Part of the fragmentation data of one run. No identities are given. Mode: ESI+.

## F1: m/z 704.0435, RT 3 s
- 602.0204/129
- 603.0262/35
- 622.0294/47
- 644.0108/999
- 645.0141/134

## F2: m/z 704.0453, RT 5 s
- 582.0176/51
- 602.0396/97
- 644.0139/999
- 645.0153/203

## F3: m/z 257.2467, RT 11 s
- 84.9585/329
- 112.9227/38
- 140.9162/674
- 158.9263/999
- 160.9223/48
- 170.9277/107
- 176.9365/242
- 186.9221/171
- 188.9208/56
- 194.9498/68
- 198.9372/112
- 204.9301/62
- 214.9173/183
- 216.9493/126
- 217.9486/39
- 232.9278/180
- 236.9581/38
- 250.9368/68

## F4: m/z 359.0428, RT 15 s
- 126.9727/92
- 132.0025/276
- 146.0175/109
- 160.0336/75
- 175.0441/58
- 189.0596/60
- 199.9904/341
- 204.0241/308
- 226.0052/74
- 243.0321/49
- 255.0318/240
- 257.0486/194
- 269.0477/999
- 270.0519/105
- 287.0604/51
- 301.0377/406
- 315.0529/84
- 359.0427/696

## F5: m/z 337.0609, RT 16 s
- 132.0025/456
- 138.0520/117
- 146.0177/360
- 160.0326/69
- 175.0446/233
- 178.0081/286
- 189.0603/70
- 203.0761/327
- 204.0235/668
- 217.0546/92
- 221.0504/139
- 233.0503/166
- 235.0658/88
- 247.0652/74
- 261.0446/158
- 279.0552/786
- 280.0594/58
- 337.0609/999

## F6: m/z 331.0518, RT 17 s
- 124.0067/238
- 126.0218/249
- 128.0006/249
- 146.0115/200
- 172.0261/197
- 181.0627/619
- 183.0453/376
- 195.0427/285
- 199.0732/214
- 201.0527/197
- 207.0429/349
- 225.0540/999
- 243.0644/432
- 251.0342/189
- 269.0430/490
- 287.0544/487
- 305.0663/199
- 331.0504/191

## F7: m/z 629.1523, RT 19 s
- 132.0654/13
- 160.0638/13
- 169.0381/11
- 203.0778/12
- 204.0260/37
- 221.0912/11
- 258.9797/16
- 279.0579/14
- 287.0603/14
- 293.0956/21
- 315.0795/120
- 331.0415/37
- 335.0315/14
- 337.0610/999
- 338.0651/126
- 339.0637/17
- 353.0378/13
- 375.0084/17

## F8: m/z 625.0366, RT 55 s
- 331.9541/13
- 393.9699/22
- 413.9770/15
- 415.9718/16
- 455.9883/19
- 475.9944/25
- 477.9894/44
- 540.0063/107
- 541.0092/15
- 558.0165/33
- 622.0289/999
- 623.0316/182

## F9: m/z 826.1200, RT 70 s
- 146.0583/39
- 188.0696/343
- 189.0741/26
- 205.0952/118
- 206.1005/17
- 249.0634/10
- 622.0292/999
- 623.0324/132
- 624.0386/36
- 644.0161/11

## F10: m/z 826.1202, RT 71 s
- 146.0591/22
- 159.0894/17
- 188.0693/350
- 189.0724/24
- 205.0965/140
- 206.0953/11
- 249.0569/23
- 540.0038/26
- 622.0281/999
- 623.0313/175
- 624.0353/23

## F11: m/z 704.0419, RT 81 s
- 602.0247/119
- 644.0092/999
- 645.0187/155
- 646.0247/53
- 685.9883/60

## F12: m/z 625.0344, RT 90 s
- 331.9539/13
- 393.9700/27
- 413.9766/15
- 415.9725/13
- 455.9868/18
- 475.9945/23
- 477.9894/45
- 540.0060/114
- 541.0093/15
- 558.0163/36
- 622.0289/999
- 623.0317/172

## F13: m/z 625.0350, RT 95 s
- 331.9534/12
- 351.9585/12
- 393.9697/24
- 413.9761/14
- 415.9719/15
- 455.9866/22
- 475.9930/21
- 477.9886/41
- 540.0054/114
- 541.0092/17
- 558.0161/41
- 622.0286/999
- 623.0316/188

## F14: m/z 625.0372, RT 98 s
- 331.9535/13
- 351.9608/11
- 393.9691/27
- 413.9756/16
- 415.9721/17
- 455.9867/22
- 475.9937/26
- 477.9883/45
- 540.0061/111
- 541.0082/17
- 558.0164/38
- 622.0286/999
- 623.0317/182

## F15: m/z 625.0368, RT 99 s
- 331.9528/11
- 393.9702/25
- 413.9771/15
- 415.9720/14
- 455.9878/22
- 475.9937/24
- 477.9900/42
- 540.0057/109
- 541.0080/13
- 558.0166/34
- 622.0289/999
- 623.0319/182

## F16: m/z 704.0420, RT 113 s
- 602.0223/135
- 644.0122/999
- 645.0189/97
- 646.0013/44

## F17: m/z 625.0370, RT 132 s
- 331.9534/12
- 393.9700/22
- 413.9767/16
- 415.9724/15
- 455.9885/24
- 475.9935/24
- 477.9891/40
- 540.0069/113
- 541.0101/15
- 558.0176/36
- 622.0289/999
- 623.0316/178

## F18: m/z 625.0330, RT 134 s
- 331.9526/14
- 351.9610/10
- 393.9713/22
- 413.9774/15
- 415.9720/15
- 455.9870/23
- 475.9940/25
- 477.9892/45
- 540.0058/116
- 541.0082/15
- 558.0169/33
- 622.0286/999
- 623.0319/181

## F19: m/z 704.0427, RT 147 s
- 602.0215/181
- 644.0116/999
- 645.0145/156

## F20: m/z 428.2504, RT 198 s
- 93.0436/23
- 95.0604/37
- 110.0726/60
- 135.0003/23
- 156.0752/56
- 277.1901/79
- 307.2025/29
- 322.2122/469
- 323.2243/66
- 324.2233/69
- 368.2175/999
- 369.2225/203

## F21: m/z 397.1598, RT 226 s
- 105.0341/10
- 359.2358/8
- 361.1817/71
- 362.1831/13
- 395.2105/9
- 397.1589/999

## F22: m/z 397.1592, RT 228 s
- 334.2164/12
- 361.1836/50
- 395.0083/12
- 397.1590/999

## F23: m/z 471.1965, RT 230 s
- 108.0435/16
- 156.0111/12
- 156.0757/49
- 169.0829/6
- 183.0991/9
- 218.0226/8
- 254.1014/15
- 259.1127/7
- 311.0816/14
- 318.0599/8
- 353.0925/27
- 435.2213/98
- 436.2215/16
- 471.1966/999

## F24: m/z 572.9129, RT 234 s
- 70.0643/15
- 101.0709/18
- 120.0808/19
- 155.0807/15
- 157.0920/13
- 169.1313/24
- 173.1270/42
- 201.1212/27
- 254.1488/18
- 555.3234/14
- 569.3150/452
- 570.3188/999
- 571.3198/238

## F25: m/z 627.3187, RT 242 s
- 395.9776/41
- 477.9937/55
- 540.0024/63
- 542.0063/50
- 560.0207/86
- 623.0378/110
- 624.0350/999
- 625.0358/303
- 627.3248/526

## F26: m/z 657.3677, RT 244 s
- 655.3401/20
- 657.3667/999

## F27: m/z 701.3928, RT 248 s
- 644.0099/114
- 701.3928/999

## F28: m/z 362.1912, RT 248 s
- 227.0565/409
- 249.0402/310
- 362.1895/999

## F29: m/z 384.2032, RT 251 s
- 133.0854/83
- 144.0779/50
- 384.2033/999

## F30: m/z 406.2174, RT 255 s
- 126.0633/36
- 218.1939/51
- 246.1840/129
- 403.1981/50
- 403.7082/100
- 406.2167/999

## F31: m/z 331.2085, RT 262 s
- 199.0894/23
- 210.0912/40
- 212.1018/31
- 213.1020/30
- 225.0649/28
- 226.0746/21
- 227.0815/34
- 227.1182/131
- 240.0865/59
- 241.0966/34
- 243.1583/28
- 255.1106/439
- 256.1137/65
- 268.0846/28
- 283.1047/29
- 301.1158/34
- 329.1935/51
- 331.2080/999

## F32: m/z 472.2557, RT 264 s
- 82.9441/15
- 177.1117/14
- 469.2517/35
- 469.7469/28
- 472.2553/999

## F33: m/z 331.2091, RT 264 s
- 109.1012/30
- 158.9215/30
- 182.0959/35
- 211.0643/28
- 213.1035/25
- 217.0824/40
- 227.1159/38
- 241.1087/32
- 255.1117/171
- 268.0973/40
- 283.0997/35
- 285.1280/29
- 329.1902/92
- 331.2085/999

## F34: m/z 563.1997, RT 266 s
- 345.1878/31
- 357.0784/28
- 389.2289/170
- 491.2468/30
- 527.2203/64
- 529.2191/24
- 563.1983/999

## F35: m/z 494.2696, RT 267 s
- 89.0604/15
- 133.0874/34
- 271.1047/16
- 332.2215/26
- 455.1844/24
- 464.2616/15
- 491.1619/263
- 491.2556/22
- 491.7523/29
- 492.1663/56
- 492.2959/18
- 494.2686/999

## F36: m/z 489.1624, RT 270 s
- 140.0676/91
- 271.1091/46
- 349.0318/44
- 385.0564/75
- 453.1879/131
- 489.1637/999

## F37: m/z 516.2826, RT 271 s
- 333.0643/29
- 365.1475/33
- 412.2604/34
- 458.2693/35
- 513.7748/45
- 516.2816/999

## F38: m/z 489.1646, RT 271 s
- 453.1822/171
- 487.2368/57
- 489.1623/999

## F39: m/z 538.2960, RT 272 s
- 90.0660/15
- 133.0836/29
- 166.0864/26
- 177.1078/15
- 304.2277/14
- 359.1846/13
- 535.2864/48
- 536.2794/14
- 538.2975/999

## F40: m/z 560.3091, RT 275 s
- 188.1023/19
- 199.0185/27
- 387.2125/89
- 388.2183/24
- 557.3030/49
- 557.7893/19
- 560.3081/999

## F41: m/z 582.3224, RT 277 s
- 579.2621/33
- 579.8057/42
- 582.3213/999

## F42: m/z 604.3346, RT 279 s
- 133.0848/20
- 144.0773/29
- 177.1139/24
- 299.1375/19
- 604.3350/999

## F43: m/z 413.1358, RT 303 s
- 109.1020/41
- 119.0856/22
- 129.0743/26
- 131.0867/23
- 133.0997/21
- 142.9377/999
- 144.9347/44
- 145.1012/54
- 157.0982/45
- 159.1151/48
- 187.1470/22
- 197.1328/108
- 213.1668/25
- 253.1938/129
- 254.1987/53
- 271.2025/30
- 295.1925/31

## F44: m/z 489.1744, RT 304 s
- 136.9209/999
- 154.9302/445
- 172.9401/198
- 177.9467/227
- 190.9545/157
- 195.9576/217
- 229.0833/118
- 327.1620/283
- 345.1738/244
- 363.1869/258
- 407.1184/782
- 408.1217/186
- 425.1313/871
- 426.1363/164
- 427.1270/117
- 443.1408/833
- 444.1461/254
- 445.1469/104

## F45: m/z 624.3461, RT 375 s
- 255.2098/52
- 256.2132/10
- 273.2206/14
- 331.9541/16
- 393.9704/31
- 413.9766/19
- 415.9733/18
- 455.9877/25
- 475.9937/28
- 477.9885/50
- 540.0058/122
- 541.0083/17
- 558.0169/38
- 622.0287/999

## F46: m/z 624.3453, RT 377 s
- 255.2098/46
- 331.9539/19
- 393.9707/24
- 413.9774/17
- 415.9711/17
- 455.9874/24
- 475.9928/27
- 477.9893/48
- 540.0063/121
- 541.0090/15
- 558.0174/40
- 622.0289/999

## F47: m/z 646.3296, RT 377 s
- 179.0700/31
- 199.0244/42
- 451.2810/104
- 469.2929/999
- 470.2946/308
- 511.3117/33
- 644.0165/110
- 646.3320/109

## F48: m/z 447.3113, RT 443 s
- 133.0990/87
- 135.1174/54
- 143.0832/49
- 145.0974/51
- 147.1161/132
- 159.1177/87
- 161.1306/218
- 173.1302/97
- 213.1598/74
- 255.2094/999
- 256.2126/144
- 257.2168/43
- 273.2202/609
- 274.2231/217
- 329.2048/62
- 411.2862/48
- 447.3064/50

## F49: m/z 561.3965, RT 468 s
- 343.2226/29
- 559.3796/53
- 561.3988/999

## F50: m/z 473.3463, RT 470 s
- 95.0850/119
- 107.0873/54
- 121.1003/54
- 140.0380/169
- 343.2677/52
- 473.3456/999

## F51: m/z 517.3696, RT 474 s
- 145.1039/64
- 219.1730/44
- 317.2029/47
- 343.2201/117
- 344.2251/58
- 483.2972/61
- 515.3704/49
- 517.3690/999

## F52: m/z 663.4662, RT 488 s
- 80.9477/47
- 311.2961/106
- 343.2150/63
- 663.4646/999

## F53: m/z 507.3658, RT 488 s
- 81.0693/31
- 124.9669/29
- 135.1156/31
- 227.1230/31
- 339.2501/999
- 340.2545/320
- 341.2562/56
- 505.3620/49
- 507.3632/208

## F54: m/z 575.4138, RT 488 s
- 343.2212/17
- 344.2218/9
- 345.2271/9
- 573.3766/14
- 575.4127/999

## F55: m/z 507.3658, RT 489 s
- 93.0671/37
- 193.1575/38
- 227.1241/154
- 339.2508/999
- 340.2498/178
- 505.3521/175
- 507.3687/254

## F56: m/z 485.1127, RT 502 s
- 107.0823/32
- 135.1159/106
- 147.1169/45
- 151.1490/30
- 153.1267/218
- 171.1370/64
- 261.1405/41
- 263.0454/230
- 263.2357/30
- 264.0486/38
- 319.1100/643
- 320.1126/104
- 375.1718/999
- 376.1726/122
- 431.2348/139
- 451.2924/38
- 483.3084/30
- 485.1092/240

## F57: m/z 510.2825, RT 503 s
- 121.1018/185
- 147.1176/135
- 153.0879/128
- 161.1308/152
- 193.1176/304
- 227.1243/155
- 283.2649/119
- 313.2059/119
- 333.2448/128
- 339.2532/999
- 340.2537/218
- 345.2887/114
- 397.1525/150
- 451.2995/143
- 453.2197/334
- 507.3312/120
- 510.2832/738

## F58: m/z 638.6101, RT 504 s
- 137.1317/48
- 283.2617/738
- 284.2659/182
- 311.2951/999
- 312.2966/181
- 635.4120/56
- 638.6079/474

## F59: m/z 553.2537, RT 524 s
- 82.9450/25
- 298.3419/38
- 311.2919/22
- 419.1806/86
- 550.6264/460
- 551.3347/47
- 551.6301/220
- 553.2552/999

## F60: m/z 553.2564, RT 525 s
- 80.9491/54
- 111.0792/24
- 311.2935/27
- 361.2319/124
- 419.1788/118
- 513.2920/26
- 550.6295/588
- 551.3427/41
- 551.6337/230
- 553.2565/999

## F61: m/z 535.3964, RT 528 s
- 80.9473/49
- 109.1002/39
- 123.1164/52
- 129.0550/52
- 187.1445/47
- 219.1320/86
- 255.1594/63
- 283.1905/76
- 339.2488/999
- 340.2471/220
- 343.2637/72
- 391.3508/38
- 533.3774/286
- 535.3954/412

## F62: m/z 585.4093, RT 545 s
- 269.1472/23
- 361.2318/999
- 362.2358/247
- 363.2376/15
- 567.4028/18
- 583.3961/10
- 585.4100/115

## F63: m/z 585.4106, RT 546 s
- 269.1544/27
- 284.2679/15
- 361.2319/999
- 362.2351/223
- 363.2393/44
- 551.3329/17
- 558.0228/34
- 585.4088/159

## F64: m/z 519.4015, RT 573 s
- 95.0846/30
- 123.0394/27
- 147.1190/25
- 211.0884/24
- 219.1361/121
- 237.1452/77
- 239.1610/999
- 240.1628/111
- 247.1656/19
- 293.2053/27
- 303.2288/209
- 304.2352/80
- 321.2371/82
- 322.2464/36
- 467.3929/20
- 517.3370/26
- 517.3848/185
- 519.4038/289

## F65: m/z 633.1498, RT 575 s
- 223.0620/29
- 225.0445/20
- 266.9935/19
- 268.0019/14
- 281.0481/14
- 283.0476/28
- 283.2651/33
- 285.0077/20
- 286.0109/15
- 287.0070/27
- 299.0587/21
- 301.0557/18
- 311.2927/36
- 355.0700/37
- 356.0687/32
- 357.0671/85
- 373.1014/19
- 633.1501/999

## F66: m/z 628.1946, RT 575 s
- 207.0302/94
- 223.0620/521
- 224.0623/104
- 225.0421/164
- 266.9978/247
- 281.0508/256
- 282.0533/95
- 285.0077/271
- 286.0132/91
- 299.0628/363
- 341.0172/134
- 355.0687/999
- 356.0694/358
- 357.0683/209
- 359.0255/144
- 360.0284/90
- 371.1014/194
- 429.0888/92

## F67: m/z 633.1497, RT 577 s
- 223.0640/71
- 267.0002/20
- 268.9936/32
- 281.0511/27
- 283.0517/35
- 283.2650/105
- 284.8163/20
- 300.0561/21
- 301.0593/55
- 311.2959/93
- 355.0714/65
- 356.0692/54
- 357.0648/91
- 358.0686/36
- 431.0819/31
- 633.1507/999

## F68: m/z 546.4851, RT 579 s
- 95.0860/172
- 242.8497/135
- 298.3482/131
- 494.0005/162
- 528.4778/231
- 543.4020/339
- 544.4053/490
- 546.4926/999

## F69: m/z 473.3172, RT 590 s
- 173.0370/51
- 184.8879/157
- 242.8496/49
- 249.0668/306
- 284.8191/50
- 305.1305/677
- 306.1288/57
- 361.1913/999
- 362.1957/344
- 417.2591/117
- 471.3584/45

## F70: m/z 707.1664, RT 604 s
- 223.0647/21
- 268.0037/13
- 281.0497/22
- 284.8133/13
- 285.0087/18
- 287.0085/12
- 299.0580/20
- 301.0608/12
- 343.0137/22
- 355.0728/43
- 356.0674/28
- 357.0671/61
- 358.0656/17
- 360.0278/13
- 372.1040/16
- 373.1026/14
- 431.0872/22
- 707.1696/999

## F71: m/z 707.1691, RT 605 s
- 223.0628/31
- 225.0591/20
- 266.9965/14
- 281.0523/18
- 282.0533/20
- 285.0061/19
- 286.0122/18
- 287.0066/15
- 299.0638/18
- 300.0632/15
- 301.0601/18
- 343.0150/17
- 355.0692/45
- 356.0695/41
- 357.0682/49
- 361.0281/23
- 373.0962/22
- 707.1688/999

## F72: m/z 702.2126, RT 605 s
- 149.0443/107
- 223.0638/401
- 224.0647/93
- 225.0421/145
- 266.9965/153
- 281.0515/225
- 285.0090/199
- 297.0807/85
- 299.0614/349
- 300.0636/103
- 341.0187/274
- 355.0691/999
- 356.0706/350
- 357.0677/187
- 359.0281/376
- 360.0255/114
- 371.1021/359
- 429.0880/261

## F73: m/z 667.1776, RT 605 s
- 147.0642/211
- 149.0438/251
- 207.0330/200
- 221.0825/272
- 225.0408/356
- 239.0940/216
- 266.9971/188
- 285.0101/244
- 299.0617/279
- 311.2944/480
- 341.0164/956
- 342.0160/397
- 355.0700/409
- 359.0282/999
- 360.0275/260
- 361.0245/222
- 429.0862/378
- 430.0871/186

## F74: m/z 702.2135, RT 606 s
- 149.0441/134
- 223.0617/364
- 224.0610/172
- 225.0407/133
- 266.9977/165
- 281.0493/235
- 285.0095/264
- 297.0819/146
- 299.0606/363
- 300.0600/159
- 341.0171/338
- 355.0693/999
- 356.0687/451
- 357.0659/313
- 359.0280/363
- 371.0989/250
- 372.1027/156
- 429.0885/257

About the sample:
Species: Homo sapiens
MS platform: maXis
Preparation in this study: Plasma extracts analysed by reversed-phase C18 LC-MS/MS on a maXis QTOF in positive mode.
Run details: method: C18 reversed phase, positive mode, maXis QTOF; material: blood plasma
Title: ONR - Human-Plasma - QTOF
Keywords: human, plasma
